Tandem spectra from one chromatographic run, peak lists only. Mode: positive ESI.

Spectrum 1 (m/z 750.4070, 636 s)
mass=712.3816;height=148
mass=711.3792;height=486
mass=710.3832;height=441
mass=709.3795;height=1000

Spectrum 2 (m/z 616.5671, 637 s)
mass=616.5664;height=1000
mass=613.4557;height=54
mass=559.5120;height=60
mass=282.2776;height=53
mass=217.0033;height=62
mass=129.9809;height=53

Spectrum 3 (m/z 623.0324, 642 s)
mass=623.0310;height=831
mass=621.4244;height=127
mass=558.0157;height=334
mass=541.0079;height=97
mass=540.0047;height=1000
mass=477.9894;height=324
mass=475.9928;height=218
mass=457.9869;height=119
mass=455.9862;height=161
mass=415.9723;height=177
mass=413.9752;height=150
mass=393.9675;height=186
mass=391.9788;height=87
mass=331.9535;height=129
mass=289.9428;height=78
mass=262.2522;height=150
mass=250.2541;height=73
mass=125.9922;height=84

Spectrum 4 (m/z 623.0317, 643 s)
mass=623.0363;height=859
mass=621.4122;height=117
mass=558.0167;height=242
mass=541.0153;height=101
mass=540.0062;height=1000
mass=477.9908;height=260
mass=475.9962;height=187
mass=455.9940;height=207
mass=415.9733;height=228
mass=413.9752;height=153
mass=393.9708;height=166
mass=351.9611;height=123
mass=331.9488;height=109
mass=280.2636;height=75
mass=269.9343;height=76
mass=263.2549;height=82
mass=262.2534;height=330
mass=250.2505;height=88

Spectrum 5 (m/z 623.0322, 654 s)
mass=623.0345;height=613
mass=621.4140;height=89
mass=559.0151;height=94
mass=558.0120;height=357
mass=541.0103;height=118
mass=540.0085;height=1000
mass=477.9944;height=432
mass=475.9966;height=115
mass=455.9934;height=117
mass=415.9678;height=203
mass=413.9768;height=199
mass=393.9722;height=221
mass=352.9443;height=65
mass=351.9560;height=76
mass=331.9503;height=77
mass=291.9363;height=95
mass=289.9453;height=94
mass=245.9424;height=69

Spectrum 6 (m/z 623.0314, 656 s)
mass=623.0353;height=897
mass=621.4171;height=144
mass=558.0229;height=327
mass=541.0072;height=268
mass=540.0087;height=1000
mass=478.9998;height=95
mass=477.9905;height=469
mass=475.9898;height=389
mass=457.9770;height=83
mass=455.9913;height=226
mass=415.9747;height=314
mass=413.9796;height=94
mass=393.9750;height=295
mass=340.3568;height=87
mass=331.9578;height=208
mass=289.9385;height=135
mass=287.9477;height=110
mass=285.9512;height=83

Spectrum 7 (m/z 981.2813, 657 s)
mass=503.1096;height=112
mass=431.0926;height=116
mass=430.0902;height=180
mass=429.0891;height=447
mass=415.0376;height=225
mass=361.0288;height=137
mass=360.0292;height=163
mass=359.0302;height=541
mass=357.0683;height=219
mass=356.0684;height=229
mass=355.0690;height=583
mass=301.0583;height=320
mass=300.0621;height=238
mass=299.0609;height=1000
mass=281.0495;height=127
mass=239.0950;height=729
mass=225.0445;height=290
mass=167.0552;height=416

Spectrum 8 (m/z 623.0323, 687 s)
mass=623.0314;height=624
mass=621.4131;height=154
mass=619.4518;height=65
mass=559.0455;height=66
mass=558.0124;height=260
mass=540.0051;height=1000
mass=478.9911;height=65
mass=477.9874;height=233
mass=475.9933;height=99
mass=455.9913;height=218
mass=415.9690;height=119
mass=413.9777;height=126
mass=393.9702;height=201
mass=373.9663;height=67
mass=353.9552;height=61
mass=329.9524;height=66
mass=274.9358;height=92
mass=269.9349;height=88

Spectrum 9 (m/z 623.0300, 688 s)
mass=623.0333;height=1000
mass=621.4242;height=157
mass=558.0132;height=351
mass=541.0074;height=83
mass=540.0086;height=902
mass=477.9921;height=381
mass=475.9944;height=222
mass=455.9821;height=312
mass=415.9689;height=297
mass=413.9715;height=211
mass=411.9795;height=81
mass=393.9729;height=214
mass=352.9409;height=90
mass=351.9564;height=121
mass=331.9555;height=125
mass=329.9641;height=112
mass=311.9470;height=103
mass=287.9467;height=138

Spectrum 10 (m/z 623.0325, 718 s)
mass=623.0326;height=1000
mass=621.4236;height=125
mass=558.0127;height=325
mass=541.0112;height=156
mass=540.0032;height=923
mass=477.9949;height=369
mass=476.0078;height=118
mass=455.9771;height=183
mass=415.9703;height=211
mass=413.9735;height=122
mass=395.9662;height=98
mass=393.9702;height=349
mass=333.9545;height=76
mass=331.9589;height=180
mass=312.9512;height=73
mass=289.9393;height=77
mass=193.0827;height=80
mass=164.9541;height=79

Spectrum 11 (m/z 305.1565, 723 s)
mass=305.1565;height=1000
mass=303.1762;height=28
mass=303.1404;height=49
mass=212.2375;height=22
mass=179.0517;height=19
mass=116.9699;height=22

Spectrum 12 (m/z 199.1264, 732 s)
mass=182.1167;height=261
mass=181.1147;height=1000
mass=171.9947;height=45
mass=171.0898;height=47
mass=170.0998;height=67
mass=170.0799;height=68
mass=169.0786;height=313
mass=169.0426;height=130
mass=156.1776;height=85
mass=154.0518;height=83
mass=153.0803;height=64
mass=153.0498;height=88
mass=150.9757;height=89
mass=148.9767;height=581
mass=146.0820;height=53
mass=141.0575;height=46
mass=130.9646;height=95
mass=95.0597;height=46

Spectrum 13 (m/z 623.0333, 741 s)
mass=623.0320;height=1000
mass=558.0175;height=278
mass=541.0088;height=97
mass=540.0066;height=927
mass=477.9894;height=341
mass=475.9932;height=198
mass=457.9837;height=53
mass=455.9871;height=159
mass=415.9726;height=145
mass=413.9773;height=122
mass=393.9700;height=206
mass=351.9621;height=68
mass=333.9494;height=37
mass=331.9527;height=105
mass=289.9435;height=48
mass=287.9475;height=41

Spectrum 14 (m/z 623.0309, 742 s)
mass=623.0325;height=1000
mass=559.0229;height=35
mass=558.0159;height=322
mass=541.0087;height=111
mass=540.0059;height=858
mass=477.9897;height=316
mass=475.9940;height=212
mass=457.9839;height=57
mass=455.9879;height=194
mass=415.9730;height=103
mass=413.9760;height=100
mass=395.9653;height=38
mass=393.9719;height=190
mass=373.9629;height=36
mass=351.9599;height=62
mass=331.9530;height=86
mass=289.9421;height=50
mass=287.9469;height=43

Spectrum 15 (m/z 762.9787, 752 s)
mass=740.9672;height=114
mass=739.9605;height=466
mass=737.9761;height=94
mass=722.9551;height=180
mass=721.9531;height=369
mass=713.9801;height=90
mass=711.9624;height=113
mass=696.9713;height=140
mass=695.9748;height=1000
mass=693.9702;height=227
mass=678.9619;height=160
mass=677.9642;height=865
mass=603.0380;height=114
mass=602.0228;height=497
mass=582.0192;height=148
mass=540.0054;height=334
mass=502.0144;height=93
mass=477.9931;height=96

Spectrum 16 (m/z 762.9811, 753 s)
mass=740.9686;height=178
mass=739.9684;height=711
mass=722.9575;height=89
mass=721.9536;height=598
mass=718.9863;height=75
mass=711.9747;height=105
mass=696.9724;height=123
mass=695.9734;height=1000
mass=693.9610;height=113
mass=678.9696;height=197
mass=677.9662;height=624
mass=676.9686;height=96
mass=675.9573;height=108
mass=602.0236;height=630
mass=540.0032;height=374
mass=502.0027;height=78
mass=266.9127;height=125
mass=250.9372;height=77

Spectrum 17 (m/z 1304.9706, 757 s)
mass=1304.9783;height=249
mass=712.0071;height=45
mass=711.9440;height=133
mass=704.9674;height=70
mass=703.9613;height=432
mass=702.9696;height=121
mass=701.9614;height=1000
mass=685.9452;height=125
mass=684.9529;height=65
mass=683.9480;height=227
mass=622.0247;height=115
mass=323.9057;height=95
mass=295.9273;height=55
mass=283.8877;height=52
mass=282.8828;height=186
mass=238.9225;height=44
mass=230.8882;height=46
mass=192.9092;height=45

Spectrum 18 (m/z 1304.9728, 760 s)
mass=1304.9739;height=187
mass=713.9589;height=44
mass=711.9617;height=90
mass=704.9507;height=42
mass=703.9604;height=507
mass=702.9627;height=122
mass=701.9636;height=1000
mass=685.9392;height=44
mass=683.9536;height=140
mass=622.0198;height=69
mass=282.8838;height=64
mass=266.9107;height=57

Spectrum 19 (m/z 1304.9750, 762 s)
mass=1304.9690;height=206
mass=724.9691;height=79
mass=711.9596;height=73
mass=705.9788;height=71
mass=704.9677;height=70
mass=703.9577;height=438
mass=702.9644;height=167
mass=701.9622;height=1000
mass=685.9404;height=78
mass=683.9531;height=126
mass=622.0322;height=161
mass=296.9102;height=51

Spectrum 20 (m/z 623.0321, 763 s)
mass=623.0316;height=979
mass=558.0165;height=354
mass=541.0084;height=116
mass=540.0060;height=1000
mass=478.9886;height=51
mass=477.9890;height=396
mass=475.9932;height=238
mass=457.9835;height=63
mass=455.9870;height=184
mass=415.9729;height=149
mass=413.9768;height=156
mass=393.9709;height=212
mass=373.9641;height=53
mass=351.9604;height=90
mass=331.9534;height=126
mass=290.9276;height=43
mass=289.9435;height=67
mass=269.9366;height=47

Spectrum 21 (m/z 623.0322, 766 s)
mass=623.0323;height=906
mass=558.0172;height=308
mass=541.0097;height=117
mass=540.0058;height=1000
mass=478.9880;height=42
mass=477.9900;height=349
mass=475.9934;height=220
mass=457.9836;height=56
mass=455.9876;height=189
mass=415.9714;height=122
mass=413.9766;height=150
mass=395.9662;height=43
mass=393.9704;height=214
mass=353.9564;height=43
mass=351.9594;height=75
mass=331.9537;height=110
mass=291.9401;height=41
mass=289.9444;height=58

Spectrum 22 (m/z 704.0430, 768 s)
mass=646.0082;height=52
mass=645.0143;height=188
mass=644.0120;height=1000
mass=622.0243;height=120
mass=602.0256;height=138
mass=417.9332;height=40
mass=371.1598;height=41
mass=252.1406;height=41
mass=245.9405;height=43

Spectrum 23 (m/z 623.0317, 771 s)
mass=623.0319;height=1000
mass=559.0211;height=41
mass=558.0167;height=296
mass=541.0088;height=102
mass=540.0063;height=934
mass=478.9897;height=39
mass=477.9897;height=343
mass=475.9937;height=196
mass=457.9817;height=50
mass=455.9871;height=173
mass=415.9724;height=102
mass=413.9769;height=116
mass=393.9705;height=200
mass=373.9648;height=40
mass=353.9571;height=44
mass=351.9595;height=75
mass=331.9551;height=101
mass=289.9436;height=60

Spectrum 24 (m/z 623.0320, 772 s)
mass=623.0318;height=981
mass=558.0166;height=350
mass=541.0098;height=122
mass=540.0059;height=1000
mass=478.9887;height=52
mass=477.9897;height=372
mass=475.9932;height=218
mass=457.9841;height=52
mass=455.9866;height=201
mass=415.9719;height=125
mass=413.9772;height=147
mass=393.9708;height=217
mass=373.9639;height=44
mass=353.9542;height=45
mass=351.9586;height=85
mass=331.9535;height=119
mass=329.9586;height=45
mass=289.9429;height=65

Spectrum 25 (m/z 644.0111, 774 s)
mass=644.0098;height=1000
mass=622.0242;height=115
mass=603.0280;height=64
mass=602.0229;height=268
mass=582.0196;height=82
mass=515.3189;height=63
mass=480.0048;height=58
mass=455.9858;height=79
mass=433.8894;height=49
mass=282.8785;height=58

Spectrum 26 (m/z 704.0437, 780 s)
mass=685.9769;height=83
mass=645.0288;height=114
mass=644.0119;height=1000
mass=622.0303;height=182
mass=602.0255;height=184
mass=566.9668;height=57
mass=455.9775;height=71
mass=200.8529;height=65

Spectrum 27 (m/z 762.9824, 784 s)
mass=740.9720;height=196
mass=739.9623;height=507
mass=722.9527;height=78
mass=721.9564;height=376
mass=711.9703;height=94
mass=697.9668;height=79
mass=696.9741;height=146
mass=695.9777;height=1000
mass=694.9850;height=83
mass=693.9486;height=70
mass=678.9699;height=152
mass=677.9637;height=646
mass=675.9570;height=131
mass=602.0240;height=521
mass=582.0215;height=84
mass=547.9252;height=70
mass=540.0107;height=378
mass=477.9872;height=124

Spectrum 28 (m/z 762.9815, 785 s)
mass=740.9687;height=99
mass=739.9658;height=580
mass=722.9567;height=179
mass=721.9540;height=478
mass=711.9796;height=120
mass=696.9786;height=269
mass=695.9810;height=1000
mass=693.9651;height=208
mass=678.9725;height=63
mass=677.9639;height=863
mass=675.9589;height=70
mass=637.9496;height=75
mass=622.0240;height=122
mass=602.0251;height=628
mass=540.0051;height=320
mass=457.9972;height=63
mass=420.9010;height=64
mass=393.9752;height=59

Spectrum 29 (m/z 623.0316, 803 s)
mass=623.0319;height=1000
mass=558.0172;height=336
mass=541.0084;height=113
mass=540.0062;height=1000
mass=477.9887;height=359
mass=475.9935;height=196
mass=457.9829;height=62
mass=455.9865;height=180
mass=415.9720;height=127
mass=413.9775;height=146
mass=393.9703;height=202
mass=351.9599;height=86
mass=331.9538;height=111
mass=289.9432;height=64

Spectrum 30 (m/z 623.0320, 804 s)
mass=623.0313;height=1000
mass=558.0165;height=321
mass=541.0085;height=123
mass=540.0065;height=970
mass=478.9891;height=57
mass=477.9883;height=371
mass=475.9925;height=217
mass=457.9819;height=62
mass=455.9875;height=178
mass=415.9726;height=131
mass=413.9774;height=139
mass=393.9709;height=213
mass=373.9660;height=44
mass=353.9561;height=46
mass=351.9600;height=91
mass=331.9547;height=110
mass=291.9376;height=44
mass=289.9421;height=58

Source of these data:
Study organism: Chordata
Mass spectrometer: maXis
Animal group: mammal
Extract: methanol (100%)
Method: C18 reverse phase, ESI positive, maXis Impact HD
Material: feces (bile acid extract)
Health: no disease reported
Study: TEST Bile Acids
Keywords: Bile Acids
